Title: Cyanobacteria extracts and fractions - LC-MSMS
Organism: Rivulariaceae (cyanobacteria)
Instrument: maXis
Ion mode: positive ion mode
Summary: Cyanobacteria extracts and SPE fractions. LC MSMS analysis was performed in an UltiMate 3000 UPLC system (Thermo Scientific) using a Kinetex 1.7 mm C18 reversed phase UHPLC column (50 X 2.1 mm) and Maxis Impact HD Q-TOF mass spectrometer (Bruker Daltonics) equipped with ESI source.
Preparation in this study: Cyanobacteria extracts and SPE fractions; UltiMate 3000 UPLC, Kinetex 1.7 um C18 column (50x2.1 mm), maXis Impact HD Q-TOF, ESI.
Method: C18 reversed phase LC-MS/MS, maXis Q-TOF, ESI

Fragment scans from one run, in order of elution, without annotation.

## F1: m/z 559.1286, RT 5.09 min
-----
135.0537 5
306.9331 6
416.9799 5
559.1301 100
-----

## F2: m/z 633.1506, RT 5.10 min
-----
220.9170 6
299.1366 5
366.8732 5
450.8630 6
509.2471 26
510.2557 12
551.2635 8
552.2731 16
631.2549 25
633.1498 100
-----

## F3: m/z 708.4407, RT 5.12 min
-----
121.0732 8
129.0271 6
155.0826 5
183.1176 6
223.1507 19
291.1587 6
299.1763 6
337.1572 25
369.1861 6
397.1511 5
403.2155 6
413.2115 10
421.2182 15
479.2635 22
675.3785 7
693.3928 7
694.4036 5
708.4386 100
-----

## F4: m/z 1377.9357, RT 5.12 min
-----
151.0861 19
183.1156 28
223.1503 100
263.1863 60
333.1940 36
373.2299 20
373.2662 19
391.2383 19
405.2600 19
423.2726 19
569.3824 24
587.3979 35
605.4043 39
637.4313 23
655.4430 31
687.4736 21
705.4814 64
706.4800 34
-----

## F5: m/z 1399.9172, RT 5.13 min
-----
140.0401 4
667.4382 4
824.2213 3
1301.3896 3
1399.9177 100
-----

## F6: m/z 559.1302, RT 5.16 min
-----
115.0463 5
226.9314 5
357.0613 5
559.1287 100
-----

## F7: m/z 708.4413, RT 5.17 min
-----
121.0712 11
129.0658 12
183.1126 10
223.1509 45
277.1305 12
282.1563 11
289.1135 17
311.1412 12
337.1595 23
351.1700 15
369.1887 11
377.1929 23
383.1270 19
397.1463 11
675.3819 22
693.3984 15
694.3893 12
708.4407 100
-----

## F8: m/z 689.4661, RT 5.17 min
-----
123.0527 13
147.0926 17
149.1078 12
155.0823 28
161.1076 17
183.1155 36
193.0648 14
205.1397 13
211.0766 13
223.1507 100
224.1536 19
245.1754 15
251.1108 17
263.1847 32
269.1234 16
277.1305 14
307.2133 17
569.3856 13
-----

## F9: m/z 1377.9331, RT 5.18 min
-----
183.1153 19
223.1508 100
263.1855 33
267.2172 19
269.1240 28
333.1943 23
351.2814 20
555.3692 21
587.3939 50
605.4044 42
619.4213 25
620.4239 17
637.4310 28
655.4415 26
673.4517 24
687.4671 16
705.4785 64
706.4821 26
-----

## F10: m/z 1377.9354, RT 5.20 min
-----
183.1153 21
223.1510 100
263.1852 51
269.1231 25
307.2174 18
333.1969 35
373.2289 20
391.2415 19
555.3665 19
569.3822 28
587.3931 39
605.4042 30
619.4219 21
637.4308 39
655.4426 18
687.4722 23
705.4799 58
706.4888 22
-----

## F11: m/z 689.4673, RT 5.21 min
-----
107.0554 11
109.0713 10
121.0727 11
129.0269 10
129.0634 10
135.0894 12
147.0924 14
155.0816 16
163.0892 12
181.0631 10
183.1162 29
205.1385 10
223.1505 100
224.1551 13
251.1118 14
263.1871 30
333.1956 18
391.2426 14
-----

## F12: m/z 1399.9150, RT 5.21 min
-----
644.0099 1
669.4379 2
695.4395 3
727.4710 6
735.3931 1
937.6919 1
1397.9115 1
1399.9125 100
-----

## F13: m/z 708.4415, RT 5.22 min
-----
147.0950 11
149.1096 13
183.1141 16
219.1516 9
223.1482 22
224.1559 11
263.1868 9
269.1225 9
291.1624 9
329.1506 11
337.1589 29
395.1990 9
413.2205 10
511.3137 10
675.3715 17
693.3882 10
702.4378 9
708.4415 100
-----

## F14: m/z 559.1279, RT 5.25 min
-----
154.9586 5
431.0117 4
559.1277 100
-----

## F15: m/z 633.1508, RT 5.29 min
-----
173.0806 4
210.0611 4
633.1501 100
-----

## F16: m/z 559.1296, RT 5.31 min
-----
220.9182 5
379.8478 5
396.8769 6
455.0518 6
559.1282 100
-----

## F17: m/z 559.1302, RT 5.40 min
-----
154.9604 7
185.1124 7
301.0491 5
366.8690 6
559.1286 100
-----

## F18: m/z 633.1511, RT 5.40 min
-----
80.9132 6
448.8170 5
452.7823 5
506.7905 6
600.2869 5
633.1522 100
-----

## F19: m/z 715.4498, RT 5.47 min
-----
223.1533 19
256.1380 22
265.1313 9
271.1047 10
299.1753 6
311.1439 7
329.1552 11
337.1579 54
338.1626 11
363.2001 12
365.1883 6
372.2078 6
381.1893 7
413.2154 14
479.2621 10
712.4413 8
713.4474 7
715.4489 100
-----

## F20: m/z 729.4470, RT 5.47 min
-----
123.0529 10
129.0266 10
183.1177 12
223.1511 32
263.1887 16
311.1439 18
329.1538 9
351.1703 13
383.1360 13
395.2043 10
439.1947 9
675.3820 10
681.4277 52
682.4298 22
683.4330 8
693.4026 9
699.4329 12
729.4435 100
-----

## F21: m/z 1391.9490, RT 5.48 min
-----
223.1505 100
224.1557 20
263.1857 26
365.2259 20
369.2935 19
387.2521 17
405.2617 25
569.3806 17
587.3943 20
601.4055 18
619.4219 31
637.4294 18
651.4490 17
669.4601 27
687.4715 26
688.4703 17
705.4796 55
706.4819 34
-----

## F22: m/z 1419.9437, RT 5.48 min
-----
129.0272 26
183.1156 32
205.1390 21
223.1521 100
263.1867 34
269.1238 18
277.1296 23
313.2258 25
333.1966 39
351.2053 21
373.2314 30
391.2382 23
587.3937 24
605.4039 50
661.4326 18
747.4930 19
1415.9363 51
1416.9496 29
-----

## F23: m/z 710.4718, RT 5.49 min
-----
107.0566 17
119.0570 16
121.0725 16
129.0269 26
147.0938 14
149.1063 15
151.0858 14
161.1086 13
181.1021 14
183.1156 36
187.1250 20
223.1512 100
225.0935 13
251.1116 21
263.1848 26
337.1610 18
707.1733 46
708.1716 60
-----

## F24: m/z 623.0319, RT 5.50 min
-----
289.9316 8
290.9140 5
329.9483 5
331.9431 11
351.9507 8
353.9452 5
393.9635 22
395.9584 4
413.9706 12
415.9663 11
455.9821 18
457.9783 7
475.9889 20
477.9851 37
540.0043 100
541.0049 11
558.0143 29
623.0319 98
-----

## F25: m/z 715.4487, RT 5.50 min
-----
129.0275 8
155.0827 13
223.1505 40
224.1507 8
263.1873 8
311.1397 13
329.1502 13
337.1599 22
339.1315 9
351.1697 12
363.2040 9
363.7026 8
369.1853 9
377.1930 24
397.1477 40
398.1463 9
413.2173 12
715.4493 100
-----

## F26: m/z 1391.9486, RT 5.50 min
-----
223.1520 100
263.1859 34
321.2312 14
333.1956 16
351.2757 18
365.2218 17
373.2629 14
537.3569 14
569.3792 15
587.3907 21
619.4218 39
620.4260 17
651.4481 15
669.4578 20
687.4642 21
688.4745 13
705.4824 38
706.4807 26
-----

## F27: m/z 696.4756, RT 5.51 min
-----
97.0317 11
129.0275 26
133.0730 13
135.0898 10
155.0804 12
161.1076 11
181.1001 12
183.1158 24
193.0668 11
223.1507 100
263.1876 27
267.2191 12
277.1309 11
309.1612 10
373.2309 12
373.2679 10
405.2572 11
569.3851 11
-----

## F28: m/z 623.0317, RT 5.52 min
-----
289.9304 5
290.9140 4
331.9435 10
351.9507 8
373.9571 4
393.9618 21
413.9709 13
415.9656 10
455.9830 17
457.9774 6
475.9899 20
477.9840 30
478.9849 4
540.0035 90
541.0072 9
558.0148 29
559.0198 4
623.0318 100
-----

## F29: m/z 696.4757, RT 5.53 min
-----
97.0335 11
123.0522 13
125.0671 13
129.0251 12
147.0557 12
147.0907 13
155.0831 14
165.1025 14
167.1212 13
177.1397 14
183.1167 28
191.1227 15
223.1510 100
224.1535 12
251.1098 16
263.1849 26
289.2043 12
619.4234 12
-----

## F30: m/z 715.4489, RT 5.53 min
-----
123.0519 6
129.0279 6
183.1143 9
223.1511 20
256.1353 8
271.1092 12
311.1400 8
329.1512 8
337.1586 41
338.1609 8
363.2024 31
363.7038 11
369.1844 6
381.1891 8
397.1483 8
413.2114 23
693.3970 8
715.4471 100
-----
